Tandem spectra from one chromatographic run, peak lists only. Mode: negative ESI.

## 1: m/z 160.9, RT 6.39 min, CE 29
#Ion m/z	Intensity
116.7	10000
130.8	9487
96.8	5415
132.9	5137
88.8	4329
72.8	3213
161.0	3181
112.9	3059
100.7	2566
143.0	2412
114.9	2075
84.8	1958
58.7	1813
98.9	1478
132.2	1467
70.8	1150
115.8	950
82.8	889
120.8	869
102.8	661
128.4	575
142.1	553
129.2	480
134.1	362
85.9	342
140.9	316

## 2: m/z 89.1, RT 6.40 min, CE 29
#Ion m/z	Intensity
88.8	10000
87.9	974

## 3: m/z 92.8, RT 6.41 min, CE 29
#Ion m/z	Intensity
92.8	10000
60.8	109
73.9	51
60.0	40

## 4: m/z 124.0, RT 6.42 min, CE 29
#Ion m/z	Intensity
61.8	10000
79.6	7907
123.8	5882
104.8	3142
91.8	1424
103.9	1290
105.7	799
59.8	774
92.8	697
60.8	418
90.8	307
103.2	246

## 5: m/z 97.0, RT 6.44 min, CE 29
#Ion m/z	Intensity
96.6	10000
52.7	321

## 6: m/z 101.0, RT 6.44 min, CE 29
#Ion m/z	Intensity
100.8	10000
81.7	164
72.9	105

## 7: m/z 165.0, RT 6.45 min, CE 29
#Ion m/z	Intensity
136.9	10000
132.9	5405
149.0	4915
101.8	4309
120.9	3677
165.0	3665
92.8	3638
100.9	3110
120.2	2874
73.6	2864
135.9	2810
146.9	2590
74.7	2285
86.8	1841
133.9	1814
102.9	1516
100.0	1393
131.9	1368
117.9	1273
60.8	1072
59.8	1016
75.8	1000
105.8	831
83.9	827
149.9	818
91.8	642
119.2	638
145.9	635
114.9	587
70.8	561
117.0	512
89.8	445
135.2	436
121.9	434
148.3	431
137.8	428

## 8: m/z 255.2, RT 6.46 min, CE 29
#Ion m/z	Intensity
255.3	10000
237.0	8088
211.0	3113
241.0	2966
236.0	2909
238.1	2779
195.0	1990
248.8	1904
225.3	1658
154.2	1165
233.0	1026
253.0	921
209.8	912
198.9	711
229.1	662
223.1	642
193.6	576
227.0	541
157.1	517
212.3	495
249.4	481
228.1	408
198.0	366
127.0	320
242.2	248
112.9	244
183.1	244
224.0	244
171.0	223
226.3	203

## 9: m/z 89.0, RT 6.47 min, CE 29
#Ion m/z	Intensity
88.7	10000
70.9	17

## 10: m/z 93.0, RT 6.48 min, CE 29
#Ion m/z	Intensity
92.8	10000
73.9	81

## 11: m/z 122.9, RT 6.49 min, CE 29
#Ion m/z	Intensity
122.9	10000
77.8	1070
103.9	573
104.9	404
94.7	340
59.9	154

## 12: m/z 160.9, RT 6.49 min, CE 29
#Ion m/z	Intensity
116.8	10000
130.8	8945
132.9	5723
100.8	4475
160.9	4285
72.8	3479
142.7	2839
96.8	2815
112.8	2142
88.7	1937
98.8	1290
58.8	1213
82.8	1088
131.9	951
114.8	927
70.8	855
84.8	739
143.8	649
102.9	616
115.9	611
117.9	528
128.7	479
81.0	429
86.8	407
146.8	317
140.9	285
99.9	250
124.9	229

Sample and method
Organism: Nicotiana tabacum
Method: LC-MS negative ion mode, Thermo LTQ
Strain: White Burley
Material: leaf
Data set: M-CMV infected Nicotiana tabacum
